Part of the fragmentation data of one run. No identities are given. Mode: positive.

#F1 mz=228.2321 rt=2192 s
| 228.2307 | 999 |
| 212.1601 | 50 |
| 211.1660 | 345 |
| 210.1862 | 426 |
| 193.1352 | 134 |
| 192.1868 | 89 |
| 186.0372 | 74 |
| 181.0269 | 129 |
| 169.0488 | 60 |
| 168.0326 | 128 |
| 121.0266 | 42 |
| 112.1349 | 47 |
| 102.1130 | 47 |
| 88.0364 | 72 |

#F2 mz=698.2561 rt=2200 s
| 666.1954 | 59 |
| 560.9031 | 56 |
| 355.0628 | 64 |
| 299.0617 | 299 |
| 281.0517 | 444 |
| 239.0953 | 295 |
| 225.0428 | 659 |
| 221.0844 | 999 |
| 209.0130 | 68 |
| 207.0320 | 183 |
| 184.0731 | 72 |
| 149.0448 | 473 |
| 147.0652 | 190 |
| 128.9532 | 65 |

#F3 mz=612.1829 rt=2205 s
| 417.0354 | 130 |
| 402.9833 | 208 |
| 357.0677 | 999 |
| 356.0707 | 377 |
| 355.0703 | 633 |
| 299.0619 | 132 |
| 287.0069 | 136 |
| 285.0098 | 184 |
| 283.0486 | 136 |
| 281.0514 | 190 |
| 266.9994 | 120 |
| 223.0810 | 169 |
| 221.0845 | 374 |
| 149.0450 | 197 |

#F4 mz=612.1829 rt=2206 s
| 595.2729 | 72 |
| 594.1657 | 37 |
| 579.2602 | 104 |
| 373.1633 | 74 |
| 371.2000 | 37 |
| 357.0630 | 999 |
| 356.0767 | 401 |
| 355.0648 | 626 |
| 283.0110 | 37 |
| 281.1153 | 33 |
| 223.0935 | 37 |
| 221.0365 | 46 |

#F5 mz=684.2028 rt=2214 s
| 430.0893 | 502 |
| 429.0879 | 261 |
| 360.0290 | 778 |
| 359.0286 | 736 |
| 356.0701 | 708 |
| 355.0703 | 651 |
| 342.0180 | 999 |
| 341.0176 | 997 |
| 285.0098 | 218 |
| 281.0513 | 237 |
| 225.0429 | 367 |
| 222.0848 | 243 |
| 221.0844 | 595 |
| 149.0448 | 462 |

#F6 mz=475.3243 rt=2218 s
| 419.2620 | 284 |
| 418.2589 | 84 |
| 363.1990 | 999 |
| 362.1963 | 675 |
| 361.1930 | 109 |
| 307.1363 | 105 |
| 306.1334 | 122 |
| 305.1299 | 33 |

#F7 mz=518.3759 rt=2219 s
| 473.3177 | 401 |
| 417.2556 | 999 |
| 361.1926 | 832 |

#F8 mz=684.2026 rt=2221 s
| 429.0885 | 415 |
| 400.9846 | 169 |
| 359.0287 | 733 |
| 355.0701 | 656 |
| 341.0177 | 999 |
| 299.0620 | 126 |
| 285.0097 | 176 |
| 281.0514 | 187 |
| 266.9992 | 101 |
| 239.0953 | 146 |
| 225.0431 | 277 |
| 221.0845 | 458 |
| 207.0324 | 93 |
| 149.0449 | 264 |

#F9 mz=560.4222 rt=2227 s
| 543.4867 | 109 |
| 542.4467 | 245 |
| 518.4133 | 89 |
| 517.3725 | 788 |
| 516.3746 | 52 |
| 500.5923 | 96 |
| 499.3929 | 999 |
| 475.9935 | 36 |
| 474.9084 | 59 |
| 473.4273 | 91 |

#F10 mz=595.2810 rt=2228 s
| 578.1619 | 999 |
| 576.5740 | 44 |
| 535.6031 | 38 |
| 322.0080 | 319 |
| 239.1837 | 362 |

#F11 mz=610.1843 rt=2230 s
| 418.9955 | 38 |
| 415.0371 | 100 |
| 400.9849 | 141 |
| 355.0704 | 999 |
| 344.9774 | 32 |
| 326.9660 | 30 |
| 299.0620 | 138 |
| 285.0099 | 210 |
| 281.0514 | 210 |
| 266.9991 | 106 |
| 239.0954 | 89 |
| 221.0846 | 315 |
| 149.0450 | 141 |
| 147.0658 | 37 |

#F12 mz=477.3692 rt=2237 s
| 468.8756 | 106 |
| 460.3036 | 383 |
| 459.4199 | 999 |
| 446.0235 | 78 |
| 441.5128 | 117 |
| 435.5211 | 122 |
| 431.3523 | 120 |
| 421.3969 | 77 |
| 420.3975 | 169 |
| 419.2221 | 151 |
| 417.2791 | 165 |
| 403.3958 | 149 |
| 387.3898 | 75 |
| 205.1057 | 73 |

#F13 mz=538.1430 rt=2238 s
| 521.1729 | 147 |
| 520.4202 | 999 |
| 519.7493 | 45 |
| 505.0902 | 55 |
| 397.3790 | 303 |

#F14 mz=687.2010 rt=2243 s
| 670.3087 | 76 |
| 669.5340 | 77 |
| 448.1276 | 68 |
| 432.0562 | 999 |
| 431.0692 | 839 |
| 430.1485 | 425 |
| 429.1017 | 164 |
| 358.1283 | 140 |
| 357.1637 | 232 |
| 356.1575 | 98 |
| 355.1089 | 86 |
| 344.0373 | 59 |
| 343.0551 | 116 |
| 341.9644 | 77 |

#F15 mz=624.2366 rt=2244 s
| 369.1212 | 106 |
| 355.0704 | 80 |
| 299.0623 | 186 |
| 295.1034 | 364 |
| 281.0513 | 329 |
| 239.0952 | 289 |
| 225.0433 | 538 |
| 221.0846 | 999 |
| 207.0326 | 226 |
| 149.0449 | 347 |
| 147.0658 | 96 |

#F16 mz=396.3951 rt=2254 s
| 379.3343 | 608 |
| 378.3813 | 999 |
| 368.4152 | 79 |
| 360.4254 | 134 |
| 356.0543 | 87 |
| 350.4165 | 202 |
| 341.3495 | 99 |
| 337.1936 | 118 |
| 336.2605 | 117 |
| 331.9101 | 101 |
| 310.8040 | 123 |
| 309.2878 | 93 |
| 284.3557 | 242 |
| 166.1956 | 77 |

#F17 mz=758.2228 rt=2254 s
| 575.4268 | 91 |
| 429.0889 | 87 |
| 415.0369 | 253 |
| 359.0289 | 250 |
| 355.0703 | 187 |
| 344.9772 | 62 |
| 341.0179 | 332 |
| 299.0621 | 307 |
| 281.0513 | 454 |
| 225.0436 | 110 |
| 221.0845 | 226 |
| 184.0735 | 999 |
| 149.0450 | 268 |
| 147.0656 | 78 |

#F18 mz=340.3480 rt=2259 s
| 323.3105 | 999 |
| 322.3242 | 47 |
| 305.2869 | 459 |
| 303.2641 | 35 |
| 270.2926 | 31 |
| 227.1762 | 31 |

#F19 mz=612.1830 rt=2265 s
| 417.0364 | 122 |
| 402.9820 | 191 |
| 357.0677 | 999 |
| 356.0708 | 402 |
| 355.0704 | 611 |
| 299.0619 | 99 |
| 287.0072 | 142 |
| 285.0098 | 181 |
| 283.0488 | 131 |
| 281.0513 | 177 |
| 239.0953 | 99 |
| 223.0806 | 141 |
| 221.0845 | 337 |
| 149.0450 | 210 |

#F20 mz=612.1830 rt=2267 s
| 595.3090 | 102 |
| 579.0724 | 92 |
| 373.1071 | 43 |
| 371.1394 | 34 |
| 357.0171 | 999 |
| 356.0493 | 404 |
| 355.0192 | 573 |
| 283.0442 | 32 |
| 281.0556 | 46 |
| 269.0700 | 30 |

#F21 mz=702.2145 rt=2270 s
| 685.2776 | 466 |
| 684.2809 | 354 |
| 667.1266 | 999 |
| 643.5563 | 132 |
| 642.4800 | 162 |
| 445.1962 | 506 |
| 429.2084 | 326 |
| 371.0820 | 463 |
| 364.2656 | 182 |
| 355.1437 | 99 |
| 297.0289 | 239 |
| 281.2029 | 142 |
| 266.3343 | 90 |
| 223.0400 | 266 |

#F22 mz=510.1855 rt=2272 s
| 493.3175 | 62 |
| 492.4006 | 50 |
| 461.1040 | 999 |
| 460.2712 | 57 |
| 313.0775 | 31 |
| 239.0102 | 163 |
| 237.9858 | 67 |
| 237.0109 | 125 |

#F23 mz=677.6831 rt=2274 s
| 661.6119 | 126 |
| 660.6437 | 95 |
| 659.5941 | 116 |
| 620.0020 | 36 |
| 617.5221 | 63 |
| 593.3114 | 63 |
| 589.6071 | 43 |
| 548.5250 | 45 |
| 436.2334 | 73 |
| 340.3235 | 684 |
| 339.3279 | 999 |
| 338.3935 | 670 |
| 277.1424 | 58 |
| 184.0482 | 66 |

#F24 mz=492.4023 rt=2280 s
| 475.4982 | 30 |
| 474.4602 | 63 |
| 447.5420 | 41 |
| 292.2299 | 30 |
| 271.2123 | 141 |
| 270.2567 | 999 |

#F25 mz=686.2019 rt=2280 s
| 361.0262 | 801 |
| 360.0290 | 382 |
| 359.0291 | 640 |
| 357.0677 | 335 |
| 355.0705 | 311 |
| 343.0157 | 999 |
| 342.0179 | 600 |
| 341.0177 | 947 |
| 285.0098 | 351 |
| 281.0516 | 281 |
| 225.0433 | 527 |
| 223.0796 | 273 |
| 221.0845 | 739 |
| 149.0449 | 866 |

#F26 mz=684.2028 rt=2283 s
| 429.0884 | 403 |
| 400.9849 | 162 |
| 359.0286 | 706 |
| 355.0702 | 655 |
| 341.0176 | 999 |
| 299.0619 | 128 |
| 285.0098 | 171 |
| 281.0512 | 185 |
| 266.9988 | 87 |
| 239.0952 | 137 |
| 225.0431 | 269 |
| 221.0844 | 458 |
| 207.0327 | 93 |
| 149.0450 | 277 |

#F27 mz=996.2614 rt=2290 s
| 978.9251 | 59 |
| 640.2324 | 432 |
| 622.3205 | 999 |
| 339.9210 | 109 |

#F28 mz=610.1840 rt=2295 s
| 418.9951 | 38 |
| 415.0370 | 101 |
| 400.9848 | 147 |
| 355.0703 | 999 |
| 344.9769 | 32 |
| 299.0620 | 125 |
| 285.0099 | 212 |
| 281.0514 | 191 |
| 266.9991 | 100 |
| 239.0952 | 99 |
| 221.0845 | 297 |
| 149.0450 | 142 |
| 147.0656 | 40 |

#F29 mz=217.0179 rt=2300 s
| 199.9611 | 74 |
| 199.1382 | 999 |
| 189.1017 | 69 |
| 176.1307 | 42 |
| 175.1391 | 48 |
| 173.1381 | 679 |
| 157.0956 | 442 |
| 155.0776 | 596 |
| 138.9797 | 49 |
| 130.0018 | 42 |
| 111.0489 | 98 |
| 109.0679 | 72 |

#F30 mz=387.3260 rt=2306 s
| 371.1834 | 30 |
| 370.3054 | 57 |
| 369.3587 | 302 |
| 352.2330 | 31 |
| 329.1479 | 56 |
| 327.2241 | 36 |
| 219.1303 | 138 |
| 202.0875 | 117 |
| 201.0449 | 999 |
| 173.0617 | 100 |

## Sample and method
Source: Homo sapiens
Mass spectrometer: LTQ Orbitrap Velos
Study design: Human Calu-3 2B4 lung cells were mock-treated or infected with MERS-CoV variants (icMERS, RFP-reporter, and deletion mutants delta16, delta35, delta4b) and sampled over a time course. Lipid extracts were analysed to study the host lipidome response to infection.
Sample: method: lipidomics, positive mode; material: Calu-3 2B4 cells; time: 0 hours; treatment: MERS-CoV delta16 mutant infection
Study: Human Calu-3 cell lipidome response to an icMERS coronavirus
